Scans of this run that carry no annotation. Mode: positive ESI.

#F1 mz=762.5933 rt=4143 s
peaks = {183.9895: 1000, 577.5753: 90, 185.0056: 73, 744.7570: 47}

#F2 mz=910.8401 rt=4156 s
peaks = {892.9321: 1000, 650.6035: 846, 850.6475: 703, 851.6829: 312, 890.8608: 273, 549.7106: 218, 748.6333: 204, 543.6884: 200, 282.9548: 187, 675.8910: 183, 798.7916: 175, 847.8651: 173, 628.3718: 165, 332.0344: 165, 822.7174: 154, 825.8551: 151, 603.6207: 150, 749.6605: 137, 853.0648: 134, 800.7458: 132, 796.8960: 132, 420.3869: 120}

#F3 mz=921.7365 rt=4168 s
peaks = {576.5651: 1000, 575.5425: 637, 904.8497: 459, 650.5858: 112, 480.6541: 95, 622.5377: 84, 452.4894: 79, 508.3466: 70, 649.5149: 62, 621.5875: 60, 479.5638: 56, 903.7463: 55, 905.5745: 53, 311.3363: 52}

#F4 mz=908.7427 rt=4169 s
peaks = {890.9773: 1000, 889.8798: 803, 850.1157: 487, 866.5474: 440, 311.2774: 395, 575.5896: 384, 653.5270: 376, 879.9733: 351, 846.0759: 350, 526.5856: 313, 639.2711: 305, 486.4926: 302, 283.0988: 302, 834.8849: 290, 656.4400: 277, 308.2644: 269, 595.5328: 253, 847.9282: 252, 576.5859: 237, 265.1196: 212, 839.0428: 191, 502.4403: 188}

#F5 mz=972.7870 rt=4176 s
peaks = {954.0061: 1000, 954.8413: 761, 955.8694: 736, 626.5748: 530}

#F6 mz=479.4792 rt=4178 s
peaks = {425.4828: 1000, 426.4189: 210, 405.4122: 167, 387.4434: 48}

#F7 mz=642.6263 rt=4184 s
peaks = {625.5277: 1000, 559.4810: 898, 206.0723: 423, 207.0758: 180, 558.4800: 132, 170.0959: 119, 503.5374: 106, 437.4912: 53}

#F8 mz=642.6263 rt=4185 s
peaks = {626.5443: 1000, 560.6208: 557, 625.4890: 377, 559.4482: 167, 436.5326: 80, 170.1660: 63, 502.7343: 63, 208.0778: 55}

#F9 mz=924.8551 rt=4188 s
peaks = {621.5248: 1000, 669.5289: 412, 597.5472: 128, 622.4896: 127, 645.6081: 83, 670.5957: 70, 599.6634: 45}

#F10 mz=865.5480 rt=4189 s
peaks = {836.9792: 1000, 847.0903: 822, 582.3483: 606, 829.8021: 560, 863.2603: 523, 848.7198: 417, 227.2384: 372, 847.9403: 299, 405.3199: 271, 802.1228: 271, 613.6414: 262, 807.0293: 255, 526.8129: 255, 828.9728: 250, 543.3428: 249, 804.9358: 242, 820.8757: 224, 584.7113: 219, 622.8084: 210, 826.2997: 203, 583.7007: 186, 373.1569: 171}

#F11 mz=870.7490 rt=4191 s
peaks = {870.7395: 1000, 549.6359: 160, 853.9026: 115, 852.9430: 41, 785.7644: 40, 809.1090: 26, 813.6445: 21, 851.8970: 20, 700.3870: 18, 786.8893: 17, 597.6472: 17, 502.9281: 15, 618.7016: 14, 696.8870: 13, 625.4658: 11, 752.8257: 10, 675.6583: 9, 575.6233: 9, 252.0288: 9, 843.0757: 9, 832.5457: 9, 639.9961: 9}

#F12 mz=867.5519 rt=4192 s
peaks = {493.5963: 1000, 491.5426: 843, 782.6278: 679, 473.5670: 591, 475.5679: 583, 492.5034: 493, 850.6129: 373, 849.9186: 189, 340.0997: 132, 808.5333: 103, 684.5747: 97, 807.6014: 95, 848.9875: 80, 342.0138: 73, 682.6578: 44}

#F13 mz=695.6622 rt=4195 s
peaks = {677.5295: 1000, 678.6740: 710, 679.5574: 488, 311.3143: 346, 639.5715: 331, 635.4711: 297, 659.7146: 178, 653.5791: 162, 661.5515: 158, 650.8133: 151, 647.5430: 133, 636.7783: 122, 640.4301: 112, 672.9995: 107, 345.1657: 98, 597.4731: 96, 598.6073: 95, 466.3865: 93, 621.3216: 92, 381.2811: 86, 663.9847: 85, 561.8074: 84}

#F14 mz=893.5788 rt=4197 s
peaks = {874.9185: 1000, 875.9984: 944, 833.7443: 751, 854.9187: 749, 850.8055: 645, 775.5911: 488, 781.8944: 466, 711.9480: 449, 512.6809: 431, 808.6763: 409, 877.0477: 384, 423.8272: 380, 651.4429: 379, 866.0714: 372, 857.9799: 328, 668.9595: 322, 810.4838: 305, 366.3412: 279, 611.7794: 270, 639.2842: 263, 454.3545: 237, 452.4391: 221}

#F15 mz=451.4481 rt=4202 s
peaks = {397.4596: 1000, 377.4406: 146, 359.4299: 55, 433.5190: 52}

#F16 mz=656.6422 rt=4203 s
peaks = {639.5884: 1000, 467.4630: 692, 638.5522: 629, 453.7564: 513, 480.5503: 489, 213.1460: 357, 597.4936: 316, 620.2751: 298, 353.2401: 292, 451.6562: 288, 596.6409: 265, 347.2264: 259, 342.3116: 251, 622.9570: 227, 214.1255: 219, 242.3070: 203, 356.9632: 180, 293.0274: 172, 223.0939: 171, 228.2408: 171, 371.4245: 170, 558.6132: 160}

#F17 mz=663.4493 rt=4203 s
peaks = {495.2642: 1000, 439.2022: 456, 551.3272: 143, 383.1392: 92, 95.0854: 45}

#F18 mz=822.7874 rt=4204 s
peaks = {184.0721: 1000, 95.0849: 360, 549.4780: 355, 123.1153: 338, 550.4885: 323, 109.1001: 322, 613.8930: 282, 551.4886: 275, 716.6111: 255, 531.8268: 251, 448.1395: 246, 524.2746: 239, 181.1651: 235, 314.2806: 229, 786.1005: 226, 528.0873: 225, 144.0753: 224, 407.4671: 220, 713.8298: 213, 352.2181: 200}

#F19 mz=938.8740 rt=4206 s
peaks = {507.5127: 1000, 479.4781: 750, 241.2140: 387, 227.1987: 314, 451.4540: 301, 185.1523: 285, 271.1906: 260, 311.2206: 260, 124.9687: 239, 243.1593: 237, 588.4814: 233, 109.1009: 231, 884.4140: 229, 670.2602: 229, 213.1839: 225, 465.4645: 213, 428.0059: 210, 120.1546: 203, 296.8923: 190, 113.8756: 190, 135.8509: 188, 427.8174: 187}

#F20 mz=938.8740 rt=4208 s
peaks = {920.9064: 1000, 507.6127: 415, 631.6219: 320, 919.9253: 313, 879.0657: 294, 469.4973: 245, 880.0281: 244, 921.8483: 241, 878.3326: 212, 483.4757: 206, 880.8577: 199, 749.7875: 182, 848.4016: 179, 836.7407: 159, 553.5894: 154, 656.5505: 153, 856.7932: 144, 866.1636: 136, 665.7609: 133, 903.8970: 129, 721.7236: 126, 895.6615: 124}

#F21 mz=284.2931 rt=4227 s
peaks = {284.2965: 1000, 266.2482: 559, 248.2597: 275, 267.2039: 143, 249.3076: 58, 230.2426: 41, 229.2445: 35, 265.2406: 25, 184.1299: 22}

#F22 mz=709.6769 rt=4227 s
peaks = {552.3300: 1000, 608.3918: 641, 496.2672: 575, 551.3275: 320, 495.2626: 222, 664.4542: 179, 607.3883: 130, 206.9674: 47, 205.9143: 46, 336.7301: 45, 585.8842: 42}

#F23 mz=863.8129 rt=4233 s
peaks = {863.8094: 1000, 776.6040: 69, 550.0847: 61, 845.6746: 58, 551.6239: 49, 656.7845: 38, 480.5413: 34, 847.4625: 32, 633.5256: 27, 803.7777: 22, 376.4178: 22, 825.9226: 22, 846.6155: 21, 806.4969: 21, 678.5768: 20, 381.4007: 19, 619.3048: 17, 593.2928: 15, 653.0342: 11, 808.5476: 10, 583.9276: 9, 311.2883: 8}

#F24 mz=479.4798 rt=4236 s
peaks = {425.4372: 1000, 405.4297: 181, 426.4464: 84, 461.4817: 70, 407.4824: 67, 387.4276: 41, 389.4230: 40}

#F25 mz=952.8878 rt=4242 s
peaks = {649.5542: 1000, 669.5000: 457, 935.0303: 64, 935.8923: 46}

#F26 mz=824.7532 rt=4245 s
peaks = {551.6935: 1000, 550.5536: 968, 553.5797: 960, 807.8895: 477, 525.5446: 386, 552.6871: 386, 549.5571: 318, 524.6572: 309, 578.5869: 267, 579.5862: 224, 806.9276: 206, 741.8950: 155, 662.8052: 148, 763.2623: 136, 673.8445: 116, 445.6983: 114, 523.6505: 83, 180.1836: 81, 572.4883: 81, 683.9186: 80, 781.7345: 80, 392.2731: 75}

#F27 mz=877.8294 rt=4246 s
peaks = {621.5568: 1000, 573.5999: 513, 622.5739: 437, 574.5351: 161, 551.5212: 70, 327.2753: 66}

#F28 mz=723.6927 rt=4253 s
peaks = {706.7399: 1000, 364.4147: 896, 681.7764: 546, 361.2457: 419, 599.5862: 372, 713.8499: 326, 583.5218: 266, 600.5135: 258, 386.3997: 258, 603.8675: 244, 626.6686: 232, 680.4478: 227, 601.6127: 211, 707.8347: 211, 664.5715: 203, 679.2227: 170, 705.5282: 162, 527.6367: 160, 537.6512: 152, 584.3366: 127, 422.2836: 126, 690.0820: 122}

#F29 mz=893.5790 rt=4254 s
peaks = {519.6550: 1000, 501.5479: 874, 876.4042: 214, 339.9996: 94, 518.9174: 82, 875.0577: 47, 459.5462: 45}

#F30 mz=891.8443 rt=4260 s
peaks = {891.8394: 1000, 621.6771: 90, 587.6490: 89, 635.5922: 71, 856.0222: 61, 832.2452: 47, 849.4109: 45, 874.7604: 45, 804.7062: 40, 649.6449: 35, 853.8837: 32, 833.6501: 32, 639.3802: 28, 464.0471: 28, 582.3917: 25, 368.3352: 24, 449.5338: 23, 796.0406: 22, 847.8474: 21, 756.6996: 20, 588.6500: 20, 427.4613: 18}

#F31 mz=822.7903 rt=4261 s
peaks = {549.4856: 1000, 551.5025: 704, 95.0856: 278, 184.0725: 246, 313.2741: 186, 616.6140: 182, 284.1761: 176, 586.6829: 175, 467.3869: 163, 159.1867: 156, 408.4040: 153, 378.3632: 153, 148.8204: 152, 122.1586: 143}

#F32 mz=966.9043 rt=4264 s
peaks = {710.4186: 1000, 507.5159: 805, 479.4750: 796, 283.2626: 655, 109.1011: 625, 415.1573: 611, 521.5389: 605, 535.5430: 577, 241.2169: 513, 269.2437: 491, 106.8742: 457, 761.4680: 451, 199.1813: 439, 409.2650: 436, 133.9832: 431, 468.9716: 416, 424.6759: 413, 499.1851: 413, 257.1707: 410, 107.0874: 392, 809.2809: 392, 155.0591: 380}

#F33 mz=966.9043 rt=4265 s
peaks = {949.0381: 1000, 710.5071: 615, 948.1285: 509, 949.9082: 341, 507.4968: 281, 879.5242: 276, 907.0726: 267, 415.2380: 249, 908.9979: 227, 525.4856: 218, 763.8480: 204, 951.0170: 200, 681.6414: 186, 469.4340: 185, 497.5320: 176, 682.7332: 173, 709.5759: 160, 684.5839: 155, 922.9502: 143, 939.8745: 142, 921.1484: 142, 685.6455: 140}

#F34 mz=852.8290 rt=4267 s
peaks = {852.8396: 1000, 792.8202: 94, 834.8628: 69, 571.5511: 57, 597.5177: 45, 585.6754: 34, 835.9457: 32, 768.7496: 30, 559.6748: 28, 573.5861: 22, 481.0356: 21, 313.2720: 20, 364.2725: 18, 570.5202: 18, 684.2687: 17, 714.8470: 14, 400.8527: 13, 804.6578: 12, 664.8480: 10, 833.9016: 10, 599.4028: 7, 511.1704: 7}

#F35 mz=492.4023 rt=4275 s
peaks = {474.4408: 1000, 417.3756: 279, 270.2766: 203, 402.0459: 199, 364.2197: 190, 439.5000: 184, 431.3811: 177, 297.3438: 123, 404.1707: 117, 437.3380: 103, 181.1565: 91, 402.7121: 90, 403.4651: 74, 438.4636: 69}

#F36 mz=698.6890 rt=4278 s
peaks = {452.5486: 1000, 453.4540: 982, 424.4723: 851, 425.5219: 684, 681.2642: 655, 312.3137: 485, 311.2762: 436, 284.3057: 400, 283.2660: 378, 601.5543: 356, 438.5372: 347, 313.3801: 344, 423.5217: 336, 481.6689: 296, 682.6030: 292, 451.7010: 265, 340.4144: 223, 368.6770: 213, 600.8110: 208, 396.7130: 189, 639.4847: 181, 285.2968: 181}

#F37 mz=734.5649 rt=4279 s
peaks = {183.9925: 1000, 185.0531: 91, 479.5300: 85, 717.8540: 52, 674.4116: 51, 606.8883: 41}

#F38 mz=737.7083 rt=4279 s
peaks = {184.0726: 1000, 185.0758: 289, 186.0774: 207}

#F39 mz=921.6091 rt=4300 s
peaks = {547.6926: 1000, 529.7900: 827, 903.7866: 336, 529.0702: 119, 836.7595: 108, 885.0154: 92, 861.8763: 85, 651.6121: 74, 407.4818: 71, 904.7919: 70, 419.7137: 59, 639.4518: 59, 881.9789: 58, 347.3365: 57, 263.1469: 56, 885.8370: 55, 780.8029: 55, 549.0855: 54, 433.5120: 51, 810.4077: 51, 884.2013: 51, 788.7173: 50}

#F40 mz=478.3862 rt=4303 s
peaks = {425.4720: 1000, 478.3840: 959, 460.4100: 812, 461.3935: 667, 433.3342: 148, 422.2244: 121, 405.2704: 113, 443.4643: 107, 407.4557: 100, 459.4053: 97, 423.2880: 93, 418.2855: 91, 408.4671: 80, 419.1913: 74, 344.4019: 67, 135.0753: 66, 328.1273: 63, 184.9936: 62, 420.4185: 61, 395.4785: 61, 253.0917: 56, 416.7039: 55}

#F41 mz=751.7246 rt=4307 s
peaks = {687.8417: 1000, 735.0015: 988, 648.8889: 817, 361.3356: 771, 308.2678: 688, 628.7762: 684, 733.7047: 634, 426.4276: 589, 349.4207: 558, 369.2589: 505, 597.6488: 492, 635.5846: 484, 725.8951: 478, 223.1658: 444, 709.6661: 350, 727.8899: 308, 205.1870: 289, 425.2554: 271, 329.2570: 258, 283.3163: 229, 432.5017: 194, 708.6610: 194}

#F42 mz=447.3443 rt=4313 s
peaks = {289.1235: 1000, 141.1744: 604, 307.2284: 269, 99.1387: 110, 429.3975: 106, 287.7204: 60, 149.0522: 52}

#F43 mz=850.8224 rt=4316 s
peaks = {577.6189: 1000, 551.5477: 658, 579.6316: 236, 833.7968: 141, 832.9646: 136, 549.6827: 124, 715.6914: 93, 790.5457: 64, 678.8185: 45, 443.4689: 44, 794.4338: 42, 651.7065: 41, 807.8068: 41}

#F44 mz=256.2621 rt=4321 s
peaks = {238.1982: 1000, 239.1662: 866, 196.1874: 252, 228.1840: 186, 214.0605: 160, 224.1420: 102, 116.0106: 91, 210.1129: 87, 142.0524: 80, 186.1794: 72, 200.1109: 68, 158.1387: 63, 161.1301: 55, 247.7582: 48, 211.1701: 42}

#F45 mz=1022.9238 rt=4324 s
peaks = {1004.1377: 1000, 1005.1071: 869, 507.5706: 801, 940.8707: 581, 1007.0131: 515, 581.6024: 470, 479.5398: 421, 749.7637: 408, 553.4694: 397, 1006.1401: 371, 693.6838: 360, 535.5533: 317, 707.7003: 229, 763.4901: 228, 962.8645: 214, 819.7347: 205, 325.3437: 195, 992.9828: 192, 451.4748: 191, 353.3015: 177, 609.6116: 173, 381.3764: 172}

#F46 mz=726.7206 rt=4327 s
peaks = {453.5569: 1000, 481.5370: 782, 312.2665: 644, 311.3331: 582, 480.4957: 573, 340.3467: 510, 424.4467: 503, 425.3763: 466, 284.2972: 446, 451.4568: 388, 283.2199: 341, 438.5132: 317, 313.2727: 298, 467.5576: 278, 339.3144: 277, 341.2905: 271, 466.5184: 238, 709.7893: 235, 423.4373: 215, 479.5438: 214, 285.3369: 201, 368.3177: 178}

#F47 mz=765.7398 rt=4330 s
peaks = {765.7485: 1000, 624.5848: 256, 747.5139: 195, 499.2039: 101, 756.3359: 82, 623.8051: 76, 577.5306: 67, 521.4849: 58, 433.6708: 57, 529.4490: 57, 463.4998: 52, 557.3857: 52, 667.6729: 49, 633.5446: 48, 707.4536: 46, 589.2629: 42, 424.4701: 42, 641.4313: 41, 657.2061: 40, 614.7830: 39, 526.4359: 36, 720.7634: 32}

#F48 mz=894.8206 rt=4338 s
peaks = {876.1372: 1000, 876.8336: 623, 811.0574: 622, 714.8772: 595, 637.5360: 514, 866.8727: 493, 877.9471: 483, 751.9911: 458, 370.2306: 447, 854.1656: 431, 312.2651: 372, 524.9689: 345, 447.2752: 313, 583.6127: 234, 832.8944: 216, 443.3521: 213, 421.4387: 210, 835.5886: 203}

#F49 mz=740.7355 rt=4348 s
peaks = {452.4955: 1000, 453.4911: 958, 354.3943: 824, 326.3262: 788, 424.4213: 781, 481.5431: 780, 480.5578: 748, 425.4929: 653, 599.6272: 527, 353.3483: 516, 325.3251: 504, 298.2492: 497, 297.3347: 416, 423.4663: 366, 467.5404: 328, 451.5459: 325, 355.3311: 310, 438.5296: 305, 327.3110: 283, 299.3485: 265, 396.4286: 249, 723.6716: 246}

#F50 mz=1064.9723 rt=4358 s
peaks = {1047.1078: 1000, 1022.8893: 263, 1006.9885: 261, 1028.5226: 258, 1019.2433: 237, 1046.3314: 236, 1020.3630: 226, 810.6244: 215, 961.9463: 149, 854.7223: 145, 826.8993: 140, 934.9878: 133, 717.9574: 130, 423.6770: 130, 1029.8286: 120, 1037.5067: 118, 742.3430: 93, 567.7050: 90, 681.8288: 89, 993.2632: 88, 808.4596: 86, 1059.9589: 85}

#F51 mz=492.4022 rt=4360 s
peaks = {447.3114: 1000, 474.4888: 239, 456.5324: 86, 475.4611: 48, 265.2701: 44}

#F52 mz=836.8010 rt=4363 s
peaks = {184.0725: 1000, 185.0759: 110, 651.4978: 53, 119.8838: 49, 186.0751: 47, 271.0043: 47, 569.9658: 46, 735.8856: 44, 383.0664: 43, 367.2607: 42, 370.4586: 42, 170.0215: 41, 194.0233: 41}

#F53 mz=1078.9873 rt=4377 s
peaks = {1061.0836: 1000, 1061.7124: 224, 1018.9797: 143, 1016.9655: 137, 693.8091: 121, 1035.1223: 107, 823.0085: 94, 1051.8140: 88, 806.0474: 88, 1022.8875: 84, 428.3779: 77, 1036.2645: 68, 895.9545: 61, 1049.7058: 58, 736.0033: 45}

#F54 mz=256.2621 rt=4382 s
peaks = {239.1801: 1000, 238.1895: 642, 196.1258: 314, 210.1543: 234, 200.0980: 133, 158.1728: 126, 198.2164: 120, 203.2591: 118, 165.1325: 114, 163.1788: 112, 124.1300: 104, 186.1522: 100, 127.1474: 95, 213.2732: 92, 199.0689: 86, 220.2630: 82, 184.2270: 81, 167.1059: 78, 226.1397: 74, 214.1342: 71, 194.1884: 61, 152.1520: 59}

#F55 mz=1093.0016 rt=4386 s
peaks = {1075.2169: 1000, 1050.4143: 915, 1033.0847: 827, 311.1843: 638, 1091.4708: 539, 1051.9121: 514, 847.9042: 485, 738.4656: 454, 1023.3888: 443, 425.4503: 375, 1074.1553: 362, 886.8939: 357, 775.5386: 332, 1005.0665: 316, 953.9954: 310, 866.4646: 304, 991.3030: 277, 785.8330: 277, 813.0468: 267, 686.5649: 250, 829.9686: 234, 993.2128: 231}

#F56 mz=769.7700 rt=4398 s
peaks = {628.6107: 1000, 751.8661: 147, 752.7310: 120, 627.7773: 104, 629.4803: 80, 537.7732: 76, 726.9081: 61, 669.8429: 55}

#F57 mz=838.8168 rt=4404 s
peaks = {184.0725: 1000, 782.9151: 66, 489.8344: 64, 393.1228: 64, 400.4047: 59, 498.2350: 59, 291.2907: 58, 440.2510: 58, 300.0251: 56, 485.4311: 55, 253.1991: 55, 556.3201: 53, 119.1268: 52}

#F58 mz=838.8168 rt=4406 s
peaks = {820.9048: 1000, 184.0378: 986, 821.8788: 924, 761.6843: 898, 779.6014: 636, 653.7015: 635, 551.5375: 601, 791.6816: 583, 822.9562: 471, 565.7726: 387, 656.5325: 382, 778.6409: 317, 794.4789: 261, 518.4346: 249, 507.6525: 248, 746.5366: 231, 684.9680: 227, 735.6874: 222, 740.7214: 222, 780.7152: 216, 683.8657: 209, 806.6683: 193}

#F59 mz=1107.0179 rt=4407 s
peaks = {1089.2631: 1000, 1090.2585: 232, 1065.3234: 206, 1047.7991: 164, 1061.2656: 148, 1049.2980: 139, 494.2495: 136, 1063.1942: 129, 669.6398: 121, 1059.9784: 121, 1040.9899: 114, 1019.0060: 107, 983.2064: 99, 1046.6329: 90, 556.5290: 86, 1080.4659: 83, 1088.0844: 75, 900.9799: 75, 763.6046: 66, 1076.1952: 61, 1003.2141: 61, 768.6791: 56}

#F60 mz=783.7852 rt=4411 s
peaks = {184.0726: 1000, 146.9813: 115, 185.0760: 104, 124.9991: 41}

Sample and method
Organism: Mus musculus
Instrument: LTQ Orbitrap Velos
Sample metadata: strain: C57BL/6J; material: brain cortex; extract: MPLEx chloroform/methanol, lipid phase; method: LC-MS/MS lipidomics, positive mode, C18 150 mm; treatment: West Nile virus E218A mutant; time: 2 days
Study: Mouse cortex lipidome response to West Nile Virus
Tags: omics, lipidomics, WNV
